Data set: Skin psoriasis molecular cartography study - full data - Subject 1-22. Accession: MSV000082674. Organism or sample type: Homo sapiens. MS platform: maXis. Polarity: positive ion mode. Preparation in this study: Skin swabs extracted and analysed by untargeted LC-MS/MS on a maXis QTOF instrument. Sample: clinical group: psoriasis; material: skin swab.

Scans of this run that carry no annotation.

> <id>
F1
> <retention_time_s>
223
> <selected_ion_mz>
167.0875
151.1095  5%; 152.0645  17%; 165.0650  9%; 167.0864  100%

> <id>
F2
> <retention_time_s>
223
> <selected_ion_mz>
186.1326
84.9590  4%; 93.0351  7%; 103.0560  5%; 145.1004  13%; 163.1151  100%
163.9634  5%; 164.1209  10%; 169.0840  7%; 177.0028  7%; 181.1270  19%
186.1317  84%

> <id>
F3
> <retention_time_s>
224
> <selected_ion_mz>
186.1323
93.0330  6%; 102.0419  11%; 117.0678  9%; 127.0924  7%; 132.0925  8%
145.1021  23%; 146.1113  11%; 163.1152  100%; 164.1069  21%; 181.1263  28%
182.1351  6%; 186.1321  28%

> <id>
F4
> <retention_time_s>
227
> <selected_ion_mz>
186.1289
107.0836  4%; 116.0585  5%; 127.0920  5%; 144.9263  5%; 145.1084  12%
158.1534  9%; 163.1143  100%; 177.0209  7%; 181.1240  23%; 182.1232  4%
183.1288  5%; 186.1290  55%

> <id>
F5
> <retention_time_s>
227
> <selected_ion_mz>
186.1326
101.9656  6%; 107.0510  10%; 126.9705  5%; 129.0487  8%; 145.1037  28%
146.1013  9%; 163.0793  3%; 163.1139  100%; 164.1174  3%; 180.0297  9%
181.1271  30%; 182.1292  7%; 186.1324  66%

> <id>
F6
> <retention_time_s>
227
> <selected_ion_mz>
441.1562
173.1629  80%; 176.0960  95%; 205.0840  100%; 237.0738  61%; 243.0384  52%
244.0701  83%; 251.0882  61%; 296.8972  61%; 359.2570  53%; 361.1896  81%
406.1794  66%

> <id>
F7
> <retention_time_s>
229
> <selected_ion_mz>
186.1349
75.0266  8%; 84.9591  8%; 89.0419  9%; 94.9224  2%; 127.0936  19%
128.1016  10%; 145.1016  6%; 146.1097  9%; 163.1146  100%; 164.1186  15%
177.0202  9%; 178.0161  7%; 181.1232  25%; 181.9476  6%; 182.1362  15%

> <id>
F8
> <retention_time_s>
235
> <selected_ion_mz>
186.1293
93.0682  9%; 121.0618  7%; 139.0803  6%; 145.1053  28%; 145.1738  2%
146.1141  5%; 151.1124  5%; 163.1159  100%; 164.1158  24%; 181.1247  43%
182.1231  5%; 186.1299  77%

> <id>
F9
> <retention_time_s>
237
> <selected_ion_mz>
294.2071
100.0757  9%; 138.9981  6%; 157.0556  4%; 169.0825  4%; 204.0335  3%
208.8584  4%; 227.0292  1%; 229.1503  5%; 230.9925  3%; 233.1225  5%
233.9725  5%; 236.9318  4%; 259.2003  3%; 276.2568  5%; 286.1753  5%
291.1405  4%; 294.2092  100%

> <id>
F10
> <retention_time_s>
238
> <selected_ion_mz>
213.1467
137.0934  5%; 143.9988  11%; 213.1469  100%

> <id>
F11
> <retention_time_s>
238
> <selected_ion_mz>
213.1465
111.1213  28%; 213.1490  100%

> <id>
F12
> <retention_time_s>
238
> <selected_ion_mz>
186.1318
79.0155  9%; 127.0956  7%; 145.0992  14%; 163.1164  100%; 164.1122  13%
174.9733  7%; 176.0200  8%; 181.1268  53%; 181.9523  8%; 186.1315  72%

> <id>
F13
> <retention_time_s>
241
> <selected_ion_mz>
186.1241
95.0153  9%; 107.0580  5%; 114.0900  5%; 126.0977  2%; 127.0940  19%
145.1059  19%; 162.0065  5%; 163.1143  100%; 164.1155  13%; 177.0113  7%
177.1614  4%; 181.1279  43%; 181.9520  4%; 182.1332  7%

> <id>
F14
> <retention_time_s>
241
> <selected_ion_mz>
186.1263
75.0241  4%; 99.0616  3%; 100.0751  4%; 103.0553  4%; 125.0299  6%
127.0946  12%; 128.0980  6%; 135.0773  4%; 145.1060  8%; 146.0977  4%
162.0091  3%; 163.1136  100%; 164.1154  12%; 169.1172  5%; 178.0321  6%
181.1248  30%; 181.9822  3%; 182.1278  11%

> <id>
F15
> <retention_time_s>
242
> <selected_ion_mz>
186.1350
89.0420  7%; 95.0168  3%; 97.0737  7%; 97.9883  4%; 145.1093  14%
163.1158  100%; 164.1127  26%; 164.9531  7%; 181.1275  15%; 182.1289  2%
186.1323  43%

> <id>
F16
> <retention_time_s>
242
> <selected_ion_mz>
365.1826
115.0437  11%; 117.0912  75%; 129.0181  20%; 135.1025  53%; 157.0481  100%
158.0605  26%; 159.0615  19%; 203.0923  64%; 204.0937  14%; 229.0688  14%
239.1003  9%; 257.1053  14%; 267.1572  8%; 275.1063  20%; 291.1402  39%
325.1237  10%; 336.9363  11%; 363.1731  8%

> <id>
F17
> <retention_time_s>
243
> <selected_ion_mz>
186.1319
89.0423  7%; 96.9598  6%; 99.0619  12%; 100.9676  6%; 118.0298  7%
127.0922  18%; 145.1049  14%; 146.1089  7%; 163.1165  100%; 179.9782  9%
181.1246  22%; 182.1222  4%; 186.1295  63%

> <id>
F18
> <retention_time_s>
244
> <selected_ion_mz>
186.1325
99.0600  10%; 109.0992  13%; 117.0728  9%; 118.0745  8%; 125.9853  12%
141.0905  10%; 145.0186  9%; 145.1032  9%; 149.1363  9%; 163.1125  75%
164.1210  9%; 170.0612  9%; 180.1114  11%; 181.1241  36%; 181.2089  5%
182.1312  8%; 186.1300  100%

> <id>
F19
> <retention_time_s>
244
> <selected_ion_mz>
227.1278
150.0361  13%; 166.1241  13%; 184.9864  11%; 185.0959  10%; 209.0730  3%
227.1255  100%

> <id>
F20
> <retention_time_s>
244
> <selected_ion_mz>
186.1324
98.9671  8%; 99.0647  5%; 115.0567  7%; 127.0947  7%; 145.0991  21%
163.1144  100%; 164.1174  28%; 165.0499  2%; 181.1230  14%; 186.1304  74%

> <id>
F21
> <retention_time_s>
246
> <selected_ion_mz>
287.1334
165.0709  28%; 166.0810  19%; 173.0511  12%; 197.1197  10%; 201.0451  100%
201.1612  2%; 203.0382  14%; 215.1275  6%; 217.0023  10%; 223.9772  2%
229.0592  13%; 265.0829  10%; 269.2493  7%; 287.1301  28%

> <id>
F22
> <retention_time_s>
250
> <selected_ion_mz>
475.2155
101.0637  7%; 151.0360  8%; 177.1122  8%; 229.0706  7%; 246.1036  9%
271.0837  9%; 278.1956  6%; 296.1222  7%; 297.1349  7%; 299.1111  6%
303.0838  8%; 306.9978  10%; 313.1277  13%; 314.1243  10%; 314.8611  8%
316.9744  6%; 344.1534  9%; 347.1061  8%; 359.2350  6%; 387.1824  8%
454.0205  7%; 475.2165  100%

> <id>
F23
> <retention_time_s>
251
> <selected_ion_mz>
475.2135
147.1134  11%; 209.1163  6%; 231.1144  5%; 256.9548  6%; 273.0780  6%
285.1262  10%; 291.1185  11%; 299.1107  16%; 300.1146  9%; 313.1285  22%
337.0416  7%; 347.1030  9%; 348.3239  4%; 378.1661  6%; 388.0256  4%
388.1775  16%; 415.0547  5%; 447.1816  8%; 452.9750  5%; 473.0641  7%
473.2292  15%; 475.2108  100%

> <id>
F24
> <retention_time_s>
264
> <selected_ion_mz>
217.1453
97.0950  14%; 125.0987  15%; 153.0929  15%; 159.0130  9%; 177.0827  29%
182.9857  4%; 196.0281  16%; 199.1357  21%; 217.1472  100%

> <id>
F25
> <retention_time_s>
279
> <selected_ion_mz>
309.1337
105.0657  11%; 161.0564  10%; 165.0893  14%; 230.0404  8%; 264.2750  4%
309.1298  100%

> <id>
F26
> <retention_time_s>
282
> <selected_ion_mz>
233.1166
105.0683  82%; 105.1376  12%; 113.0539  27%; 121.0645  100%; 170.0162  35%
172.1722  38%; 209.9352  40%; 210.9561  16%; 233.1197  58%

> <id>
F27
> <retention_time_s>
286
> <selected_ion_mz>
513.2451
87.0410  15%; 89.0596  8%; 117.0891  10%; 126.0566  9%; 133.0941  10%
146.1008  13%; 155.1071  12%; 199.0652  9%; 221.1362  22%; 224.0186  10%
269.1033  8%; 288.1310  7%; 292.0544  12%; 294.1470  8%; 307.2107  9%
369.1439  15%; 373.1827  10%; 409.1674  8%; 451.2532  8%; 457.2362  7%
497.2292  9%; 513.2410  100%

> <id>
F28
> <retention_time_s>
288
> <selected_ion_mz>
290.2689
97.1040  13%; 134.9246  13%; 159.0064  13%; 165.1079  16%; 193.1255  17%
243.2537  17%; 272.2390  17%; 273.2597  26%; 290.2646  100%

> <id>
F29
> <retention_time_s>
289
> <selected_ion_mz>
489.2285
101.0717  2%; 103.0521  2%; 105.0694  100%; 106.0723  13%; 111.0421  9%
119.0492  8%; 120.0503  1%; 121.0653  3%; 129.0541  2%; 173.1013  3%
203.1071  1%; 247.0997  2%; 249.1136  27%; 250.1185  4%; 267.1193  2%
293.1006  3%; 369.1693  6%; 370.1738  3%; 383.1516  3%; 387.1771  2%
409.1736  2%; 489.2285  17%

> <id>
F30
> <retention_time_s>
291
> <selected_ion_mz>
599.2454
105.0685  36%; 121.0610  20%; 133.0854  30%; 146.0204  19%; 183.1367  14%
203.0208  18%; 213.1141  19%; 221.1367  24%; 226.0665  62%; 247.0397  16%
251.0628  14%; 263.0406  19%; 286.0953  32%; 288.1445  16%; 309.1940  21%
377.0955  28%; 393.0901  18%; 406.1517  25%; 406.6546  100%; 407.1623  22%
407.6745  17%; 443.1400  22%

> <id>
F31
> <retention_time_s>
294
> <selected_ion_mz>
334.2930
191.1739  100%; 225.2153  24%; 233.1106  78%; 252.2524  83%; 256.2039  65%
267.2520  95%; 298.2798  65%; 317.2934  72%; 332.2805  88%

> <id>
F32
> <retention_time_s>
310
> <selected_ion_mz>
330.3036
109.1035  10%; 149.0507  13%; 169.0365  17%; 228.2318  9%; 233.0996  14%
251.1177  7%; 262.2563  12%; 263.0617  7%; 264.2660  10%; 275.2605  8%
293.2595  14%; 294.2784  100%; 295.2735  33%; 296.2407  9%; 296.2856  14%
312.2469  5%; 312.2909  55%; 313.2882  13%

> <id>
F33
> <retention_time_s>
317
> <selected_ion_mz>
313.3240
211.2105  9%; 230.1396  4%; 261.1471  9%; 268.2642  100%; 269.2631  18%
307.9140  7%

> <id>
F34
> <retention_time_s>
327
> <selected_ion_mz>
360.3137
107.0798  8%; 187.1160  16%; 246.0924  6%; 255.2337  38%; 256.2378  9%
330.2033  8%; 360.3109  100%

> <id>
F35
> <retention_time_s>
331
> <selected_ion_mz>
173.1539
89.0627  6%; 97.0725  12%; 97.0986  15%; 117.0872  11%; 131.1174  8%
132.1123  7%; 149.9396  5%; 173.1559  100%

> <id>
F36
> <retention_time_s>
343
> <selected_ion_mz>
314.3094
97.0711  15%; 159.1156  7%; 184.0003  7%; 187.1162  9%; 197.0611  8%
219.1991  8%; 239.1442  7%; 255.1280  11%; 266.2856  10%; 267.2883  9%
272.9847  8%; 296.2927  100%; 297.3054  6%; 298.3083  13%; 312.1618  9%
314.3102  21%

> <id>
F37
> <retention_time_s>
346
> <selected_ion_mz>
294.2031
108.0861  8%; 116.0817  10%; 119.0513  9%; 131.0328  10%; 169.1045  10%
239.1274  2%; 277.1779  12%; 294.2069  100%

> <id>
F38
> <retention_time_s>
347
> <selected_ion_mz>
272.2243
90.0551  100%; 91.0603  3%; 123.1170  3%; 153.0528  4%; 165.1606  3%
171.1800  1%; 183.1784  11%; 184.1773  4%; 213.0744  3%; 237.2224  4%
246.9736  4%; 254.2157  2%; 256.1655  4%; 272.2236  61%

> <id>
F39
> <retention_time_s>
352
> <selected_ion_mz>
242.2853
205.1168  9%; 242.2853  100%

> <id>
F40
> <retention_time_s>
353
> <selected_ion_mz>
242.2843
196.0054  3%; 221.0194  11%; 242.2862  100%

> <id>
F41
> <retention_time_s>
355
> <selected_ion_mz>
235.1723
86.0966  100%; 105.0695  34%; 179.0933  26%

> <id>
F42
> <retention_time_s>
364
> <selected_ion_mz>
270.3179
84.9580  66%; 95.0849  53%; 99.0388  54%; 155.1144  52%; 165.1116  46%
167.1509  50%; 170.0965  39%; 178.0783  52%; 237.1276  64%; 246.9641  47%
247.2108  53%; 253.1856  100%; 254.2439  60%; 255.2265  30%

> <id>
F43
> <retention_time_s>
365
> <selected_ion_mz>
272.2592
109.1006  2%; 117.0947  2%; 231.1413  1%; 237.2164  2%; 254.2425  10%
255.2346  10%; 256.2241  3%; 256.2547  2%; 270.3136  34%; 272.2609  100%

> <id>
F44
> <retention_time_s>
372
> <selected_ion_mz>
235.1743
86.0953  100%

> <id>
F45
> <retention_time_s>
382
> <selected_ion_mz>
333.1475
91.0507  8%; 120.0480  12%; 151.0955  16%; 175.8364  3%; 240.2748  17%
331.2081  19%; 331.2651  13%; 333.1498  100%

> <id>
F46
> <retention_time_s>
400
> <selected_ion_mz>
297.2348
111.1109  43%; 141.1283  71%; 155.1417  87%; 159.1154  100%; 161.0922  58%
168.1430  69%; 236.9226  55%; 237.2241  96%; 255.2302  38%; 277.2102  87%
281.2480  62%

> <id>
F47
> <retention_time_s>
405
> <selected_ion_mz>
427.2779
89.0595  14%; 132.1061  11%; 151.0936  22%; 187.0118  10%; 189.1290  9%
266.1687  12%; 281.1250  11%; 285.2847  9%; 324.3284  9%; 326.3265  8%
335.2630  6%; 347.3184  64%; 348.3163  27%; 349.3202  7%; 365.2016  20%
399.2265  8%; 405.3058  5%; 425.2174  100%; 425.3068  12%; 425.3654  6%

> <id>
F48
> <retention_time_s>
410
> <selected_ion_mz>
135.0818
95.0447  23%; 107.0477  6%; 135.0817  100%

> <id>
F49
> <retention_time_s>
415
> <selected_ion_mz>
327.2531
109.1045  3%; 127.1113  39%; 183.0684  5%; 189.0074  5%; 211.0609  4%
268.2751  7%; 285.2817  3%; 295.2242  4%; 299.2252  8%; 308.2982  5%
308.3235  8%; 309.2819  12%; 325.2231  5%; 327.2561  100%

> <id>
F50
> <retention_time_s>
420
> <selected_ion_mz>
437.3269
127.1539  6%; 191.0094  9%; 239.1467  7%; 254.1036  8%; 269.2269  10%
269.9836  10%; 271.2066  6%; 272.1098  6%; 294.2760  8%; 311.2521  10%
312.2588  14%; 315.2894  4%; 337.0464  4%; 339.2807  14%; 339.3377  4%
341.3011  7%; 419.2328  13%; 421.3651  13%; 422.3475  7%; 435.1932  7%
435.3365  6%; 437.3214  100%

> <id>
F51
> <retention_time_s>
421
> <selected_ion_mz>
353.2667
95.0159  21%; 121.0986  21%; 131.0863  6%; 173.1273  11%; 213.1570  8%
263.2442  9%; 271.2275  5%; 295.2244  11%; 305.2723  7%; 313.1963  10%
313.2891  14%; 331.2990  86%; 332.3017  25%; 337.3061  7%; 353.2700  100%

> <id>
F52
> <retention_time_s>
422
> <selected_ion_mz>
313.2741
95.0883  3%; 179.1799  3%; 239.2402  6%; 257.2592  2%; 311.2545  36%
313.2763  100%

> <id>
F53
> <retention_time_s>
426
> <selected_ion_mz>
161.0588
133.0656  12%; 161.0606  100%

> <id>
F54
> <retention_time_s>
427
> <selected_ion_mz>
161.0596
118.0407  12%; 161.0604  100%

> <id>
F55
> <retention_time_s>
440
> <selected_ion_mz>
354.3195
95.0821  11%; 96.0174  14%; 97.1017  11%; 99.0628  12%; 117.0763  21%
123.1154  12%; 129.0733  7%; 131.0900  21%; 153.1263  12%; 168.0729  14%
177.1667  8%; 213.1667  6%; 233.1851  7%; 265.2550  13%; 295.2931  10%
313.2930  26%; 314.2919  3%; 331.3006  100%; 332.3037  50%; 349.3081  10%
350.3253  8%; 354.3186  47%

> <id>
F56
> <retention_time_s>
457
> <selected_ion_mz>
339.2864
95.0830  1%; 97.0983  1%; 153.1333  1%; 238.1544  1%; 337.2718  1%
337.3146  1%; 339.2859  100%

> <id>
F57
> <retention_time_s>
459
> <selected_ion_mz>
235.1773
86.0947  30%; 193.1186  2%; 235.1786  100%

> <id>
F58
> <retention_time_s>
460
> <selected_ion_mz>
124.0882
124.0376  23%; 124.0873  100%

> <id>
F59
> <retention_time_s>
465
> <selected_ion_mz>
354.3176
97.0437  8%; 98.0367  9%; 99.0554  8%; 111.1192  8%; 113.0793  11%
115.0597  11%; 117.0724  10%; 131.0945  18%; 173.1360  9%; 177.0905  7%
209.0878  8%; 271.2317  6%; 281.0940  7%; 295.2884  7%; 310.3065  9%
311.2678  6%; 313.2954  27%; 314.2935  14%; 317.1722  7%; 331.3062  100%
332.3064  23%; 349.3146  7%

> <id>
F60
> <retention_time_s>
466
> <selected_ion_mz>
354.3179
97.1042  4%; 99.0606  5%; 111.0584  4%; 113.0747  4%; 117.0752  10%
121.0678  8%; 131.0899  17%; 145.1058  5%; 149.0874  5%; 153.1612  5%
161.0984  7%; 177.0991  5%; 209.2421  5%; 215.1896  5%; 313.2917  15%
314.2901  6%; 331.3039  100%; 332.3060  21%; 333.2964  11%; 335.3422  5%
349.3036  10%; 354.3185  53%
